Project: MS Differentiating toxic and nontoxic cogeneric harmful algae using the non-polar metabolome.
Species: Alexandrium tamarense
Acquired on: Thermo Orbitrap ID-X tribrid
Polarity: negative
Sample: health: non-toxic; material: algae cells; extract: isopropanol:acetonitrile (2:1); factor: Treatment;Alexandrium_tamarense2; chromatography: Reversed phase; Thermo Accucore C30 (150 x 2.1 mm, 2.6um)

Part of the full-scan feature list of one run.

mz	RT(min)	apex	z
1035.643	5.24	2.1e5	1
638.536	5.24	1.6e5	1
662.537	5.24	1.2e5	-
982.526	5.24	1.0e5	-
1225.981	5.25	3.1e5	1
1252.977	5.25	1.8e5	-
667.515	5.25	1.4e5	-
843.537	5.25	1.3e5	-
736.534	5.26	6.0e5	1
855.636	5.26	4.8e5	1
255.233	5.26	2.1e5	-
580.494	5.26	1.6e5	-
741.579	5.26	1.1e5	-
658.518	5.27	4.8e5	1
1490.057	5.27	3.3e5	1
622.541	5.27	2.5e5	-
173.435	5.27	2.4e5	-
764.581	5.27	2.3e5	1
858.548	5.27	1.9e5	1
1701.096	5.27	1.8e5	1
1626.111	5.27	1.8e5	1
706.563	5.27	1.6e5	-
727.495	5.27	1.0e5	-
782.525	5.28	6.7e5	-
1542.024	5.28	2.2e5	1
959.538	5.28	2.2e5	-
945.203	5.28	1.8e5	-
746.487	5.28	1.8e5	-
951.514	5.28	1.6e5	1
923.642	5.28	1.5e5	-
924.645	5.28	1.5e5	-
962.979	5.28	1.4e5	-
984.543	5.28	1.1e5	-
1023.519	5.29	4.2e5	1
1684.082	5.29	1.6e5	1
961.962	5.29	1.5e5	-
685.537	5.29	1.5e5	-
1736.105	5.29	1.2e5	-
1699.093	5.30	3.5e5	1
629.555	5.30	1.8e5	-
469.030	5.30	1.5e5	-
749.467	5.30	1.2e5	-
1851.108	5.30	1.1e5	-
783.527	5.31	4.4e5	-
1837.066	5.31	4.1e5	1
173.436	5.31	3.4e5	-
1836.063	5.31	2.3e5	-
997.519	5.31	2.1e5	1
628.552	5.31	1.8e5	-
1085.499	5.31	1.6e5	-
1027.494	5.31	1.6e5	-
909.520	5.31	1.3e5	-
1132.826	5.32	2.7e5	-
1089.504	5.32	1.9e5	1
170.833	5.32	1.8e5	-
1028.496	5.32	1.7e5	-
1041.509	5.32	1.6e5	1
938.503	5.32	1.3e5	-
168.836	5.32	1.1e5	-
1932.052	5.32	1.0e5	-
1024.518	5.32	1.7e5	-
1878.056	5.32	1.2e5	-
1008.535	5.32	1.1e5	-
1725.108	5.33	6.4e5	1
801.565	5.33	3.1e5	1
1879.059	5.33	2.5e5	-
773.499	5.33	1.7e5	-
704.516	5.33	1.4e5	-
1881.060	5.33	1.3e5	-
705.512	5.34	5.2e5	1
884.564	5.34	3.3e5	1
1517.057	5.34	2.3e5	1
1696.083	5.34	2.2e5	1
959.538	5.34	1.5e5	-
1627.111	5.34	1.4e5	1
1479.042	5.35	3.2e5	1
664.309	5.35	1.3e5	-
1880.061	5.36	1.9e5	-
819.586	5.36	1.9e5	-
687.614	5.36	1.7e5	-
722.503	5.36	1.6e5	1
1059.715	5.36	1.4e5	1
598.497	5.36	1.3e5	-
986.558	5.36	1.0e5	1
775.558	5.37	5.2e5	1
787.552	5.37	3.5e5	-
788.556	5.37	3.0e5	-
676.513	5.37	2.2e5	1
248.961	5.37	1.7e5	-
667.515	5.37	1.5e5	-
614.517	5.37	1.4e5	-
605.588	5.37	1.2e5	-
967.508	5.37	1.2e5	1
779.652	5.37	1.1e5	-
676.479	5.38	4.6e5	-
1354.006	5.38	3.9e5	1
677.473	5.38	3.0e5	1
800.486	5.38	2.6e5	1
560.481	5.38	1.9e5	-
796.503	5.38	1.9e5	-
694.524	5.38	1.5e5	-
684.487	5.38	1.4e5	-
1061.623	5.38	1.1e5	-
1121.934	5.39	4.1e5	1
1380.005	5.39	2.5e5	1
879.636	5.39	1.6e5	1
580.530	5.39	1.3e5	1
994.650	5.39	1.3e5	-
759.615	5.39	1.2e5	-
255.233	5.40	3.1e5	1
929.493	5.40	2.0e5	1
616.507	5.40	1.4e5	-
845.630	5.40	1.1e5	-
1019.663	5.40	1.1e5	-
1037.511	5.41	5.3e5	1
799.483	5.41	5.1e5	-
991.505	5.41	3.5e5	-
507.443	5.41	2.6e5	1
1275.890	5.41	2.3e5	1
923.508	5.41	2.1e5	1
1405.953	5.41	2.0e5	1
991.688	5.41	1.4e5	-
947.679	5.41	1.3e5	-
897.662	5.42	1.5e5	1
1894.050	5.42	1.5e5	1
691.515	5.42	1.5e5	-
527.433	5.42	1.4e5	-
779.725	5.42	1.1e5	-
1933.394	5.42	1.0e5	-
581.478	5.42	1.0e5	-
1352.028	5.43	5.9e5	1
869.561	5.43	4.0e5	1
1007.865	5.43	3.8e5	1
959.496	5.43	1.9e5	1
173.436	5.43	1.9e5	-
924.508	5.43	1.9e5	-
1147.950	5.43	1.5e5	1
693.531	5.43	1.1e5	-
791.545	5.43	3.9e5	1
992.508	5.43	2.7e5	-
743.583	5.43	1.6e5	-
1059.493	5.43	1.2e5	1
948.681	5.43	1.2e5	-
1041.581	5.44	2.2e5	1
914.537	5.44	2.1e5	1
735.589	5.44	1.6e5	-
691.501	5.44	1.3e5	-
467.284	5.45	5.6e5	1
367.358	5.45	5.2e5	1
913.534	5.45	1.7e5	-
787.610	5.45	1.2e5	-
992.692	5.45	1.1e5	-
1407.023	5.45	1.1e5	-
1163.380	5.45	1.1e5	-
1380.021	5.46	2.0e5	1
985.544	5.46	1.9e5	1
844.571	5.46	1.7e5	-
995.663	5.46	1.6e5	1
453.395	5.46	1.1e5	-
1378.044	5.47	5.8e5	1
1033.881	5.47	4.7e5	1
1635.071	5.47	2.5e5	-
858.595	5.47	2.4e5	1
887.626	5.47	1.3e5	1
1634.068	5.47	1.2e5	-
717.615	5.48	4.7e5	1
159.975	5.48	2.2e5	-
1618.036	5.48	1.4e5	1
1273.874	5.49	2.7e5	1
1041.704	5.49	1.1e5	-
1082.773	5.49	1.0e5	-
825.498	5.50	5.4e5	1
789.625	5.50	1.8e5	1
1504.092	5.50	1.5e5	1
1432.036	5.50	1.3e5	1
761.605	5.50	1.2e5	1
827.539	5.51	5.4e5	1
880.578	5.51	2.3e5	-
248.961	5.51	1.9e5	-
858.623	5.51	1.6e5	1
204.989	5.51	1.2e5	-
595.542	5.52	2.5e5	1
1406.039	5.52	1.9e5	1
823.515	5.52	1.9e5	1
1042.708	5.52	1.1e5	-
592.449	5.52	1.0e5	-
858.548	5.53	1.9e5	1
821.630	5.53	1.2e5	1
951.545	5.54	2.0e5	-
1009.699	5.54	1.4e5	1
299.099	5.55	4.1e5	1
952.550	5.55	3.3e5	-
808.541	5.55	1.3e5	-
1634.160	5.56	1.2e5	1
1656.147	5.56	1.0e5	-
953.554	5.57	1.5e5	-
691.500	5.58	6.3e5	1
694.563	5.58	5.6e5	1
1009.555	5.58	4.3e5	1
697.468	5.58	3.4e5	-
645.495	5.58	2.1e5	1
799.582	5.58	1.7e5	1
823.610	5.58	1.5e5	1
719.594	5.59	4.2e5	1
856.608	5.59	1.5e5	1
677.572	5.59	1.3e5	1
696.471	5.59	1.1e5	-
585.473	5.60	4.2e5	1
787.594	5.60	4.1e5	1
1179.942	5.60	2.8e5	1
746.614	5.60	2.8e5	1
1152.946	5.60	2.4e5	-
957.683	5.60	2.3e5	1
956.530	5.60	1.7e5	-
672.534	5.60	1.6e5	-
815.641	5.60	1.4e5	1
759.578	5.60	1.2e5	1
982.675	5.60	1.1e5	-
757.563	5.60	1.1e5	1
745.610	5.61	3.5e5	-
981.524	5.61	2.1e5	1
971.566	5.61	2.1e5	-
745.599	5.61	1.8e5	1
750.550	5.61	1.4e5	1
674.503	5.62	1.4e5	1
855.636	5.62	1.2e5	1
1724.267	5.62	1.0e5	1
1205.957	5.63	1.4e5	1
1179.958	5.64	2.9e5	1
610.541	5.64	2.5e5	1
881.652	5.65	4.5e5	1
1860.379	5.65	4.1e5	1
805.620	5.65	3.2e5	1
942.660	5.65	3.0e5	1
535.474	5.65	2.3e5	1
998.550	5.66	5.5e5	1
1011.570	5.66	2.0e5	1
997.694	5.66	1.6e5	1
987.561	5.66	1.3e5	-
1091.992	5.66	1.2e5	1
1253.800	5.66	1.1e5	1
1231.974	5.67	2.2e5	1
809.594	5.67	1.5e5	1
841.657	5.67	1.5e5	1
636.557	5.67	1.2e5	-
1177.982	5.67	1.1e5	1
1205.974	5.67	3.5e5	1
733.610	5.67	2.6e5	-
759.626	5.67	1.9e5	1
1027.673	5.67	1.2e5	1
598.541	5.67	1.0e5	-
907.667	5.68	2.4e5	1
847.538	5.68	1.4e5	1
833.651	5.68	1.1e5	1
737.536	5.69	4.0e5	1
691.599	5.69	4.0e5	1
847.646	5.69	1.5e5	1
985.474	5.69	1.3e5	1
892.660	5.69	1.0e5	1
1353.831	5.69	1.0e5	1
1045.680	5.69	1.0e5	-
745.578	5.70	6.6e5	1
515.472	5.70	5.6e5	1
595.542	5.70	5.2e5	1
293.176	5.70	4.0e5	1
751.584	5.70	3.8e5	1
708.578	5.70	3.7e5	1
970.563	5.70	3.1e5	-
1018.530	5.70	2.5e5	1
691.552	5.70	2.1e5	1
661.505	5.70	1.7e5	-
807.578	5.70	1.6e5	1
844.595	5.70	1.6e5	-
991.689	5.70	1.4e5	-
1032.019	5.70	1.2e5	1
353.004	5.70	1.2e5	-
728.511	5.70	1.0e5	-
1247.311	5.71	4.3e5	1
593.487	5.71	3.3e5	1
663.629	5.71	3.2e5	1
1374.010	5.71	3.0e5	1
547.399	5.71	2.5e5	-
781.543	5.71	2.2e5	1
869.629	5.71	2.2e5	-
1088.664	5.71	2.0e5	1
687.520	5.71	1.9e5	1
542.492	5.71	1.8e5	-
943.737	5.71	1.6e5	-
703.661	5.71	1.5e5	1
590.408	5.71	1.5e5	-
705.677	5.71	1.4e5	-
727.507	5.71	1.3e5	-
849.577	5.71	1.3e5	-
955.535	5.71	1.2e5	-
949.498	5.71	1.2e5	1
264.991	5.71	1.1e5	-
241.011	5.71	1.1e5	-
731.528	5.72	6.3e5	1
705.512	5.72	4.7e5	1
896.509	5.72	4.7e5	1
639.477	5.72	3.3e5	1
591.404	5.72	2.3e5	1
730.531	5.72	1.8e5	-
564.408	5.72	1.4e5	-
677.492	5.72	1.1e5	-
1466.974	5.72	1.1e5	-
565.405	5.73	2.4e5	1
845.588	5.73	1.7e5	1
717.615	5.73	1.7e5	1
767.571	5.74	2.0e5	-
905.652	5.74	1.6e5	-
704.515	5.74	1.1e5	-
633.619	5.75	3.3e5	-
723.484	5.75	2.0e5	-
1832.051	5.76	5.1e5	1
691.501	5.76	2.5e5	1
891.578	5.76	1.9e5	1
1119.515	5.76	1.7e5	1
173.435	5.76	1.4e5	-
1626.064	5.76	1.3e5	1
848.348	5.77	3.8e5	1
628.552	5.77	2.1e5	1
961.496	5.77	1.2e5	1
1672.914	5.77	1.2e5	1
937.534	5.77	1.2e5	1
976.512	5.77	1.1e5	-
696.539	5.77	1.0e5	-
645.495	5.77	1.0e5	-
1097.517	5.78	4.8e5	1
634.622	5.78	1.6e5	-
799.515	5.78	1.5e5	1
773.499	5.78	1.3e5	1
757.543	5.79	2.3e5	1
773.566	5.79	1.3e5	-
1549.084	5.79	1.7e5	1
973.511	5.80	3.5e5	1
724.519	5.81	6.6e5	1
600.512	5.81	4.3e5	1
778.560	5.81	1.8e5	1
678.529	5.82	6.7e5	1
988.710	5.82	3.2e5	1
799.582	5.82	2.1e5	1
715.533	5.82	1.6e5	1
897.647	5.83	1.0e5	-
789.565	5.84	4.5e5	1
749.605	5.84	4.1e5	1
748.503	5.84	1.7e5	-
1027.602	5.84	1.2e5	-
825.604	5.85	3.1e5	1
796.540	5.85	1.4e5	1
1576.047	5.85	1.2e5	1
729.510	5.85	1.1e5	-
967.508	5.86	6.7e5	1
857.651	5.86	2.0e5	1
1284.004	5.86	2.0e5	1
1009.555	5.86	1.6e5	1
775.621	5.87	4.0e5	1
551.517	5.87	3.7e5	1
921.503	5.87	3.3e5	1
987.561	5.87	2.3e5	1
1257.008	5.87	1.8e5	-
608.526	5.87	1.7e5	1
750.550	5.87	1.6e5	1
815.641	5.87	1.6e5	1
981.524	5.87	1.3e5	-
821.631	5.87	1.2e5	-
841.657	5.87	1.1e5	-
627.476	5.88	3.6e5	1
672.534	5.88	2.7e5	1
170.833	5.88	2.5e5	-
997.678	5.88	1.6e5	1
158.978	5.88	1.5e5	-
172.830	5.88	1.5e5	-
168.836	5.88	1.4e5	-
1230.012	5.88	1.1e5	1
226.995	5.88	1.1e5	-
671.483	5.88	1.0e5	-
754.338	5.88	1.0e5	-
159.975	5.89	2.6e5	-
953.529	5.89	1.9e5	1
495.443	5.89	1.5e5	-
907.667	5.91	2.3e5	1
777.600	5.91	1.7e5	1
708.578	5.91	1.5e5	1
657.531	5.91	1.3e5	1
699.568	5.91	1.1e5	1
706.531	5.92	1.9e5	-
1284.021	5.92	1.2e5	1
960.691	5.92	1.1e5	-
156.981	5.93	1.4e5	-
1033.666	5.93	1.0e5	1
1382.749	5.94	2.1e5	1
986.707	5.94	1.7e5	1
912.504	5.94	1.7e5	-
883.523	5.94	1.5e5	1
1253.800	5.94	1.0e5	1
1346.750	5.95	1.7e5	1
156.066	5.95	1.1e5	-
775.515	5.95	1.1e5	1
259.002	5.96	1.4e5	-
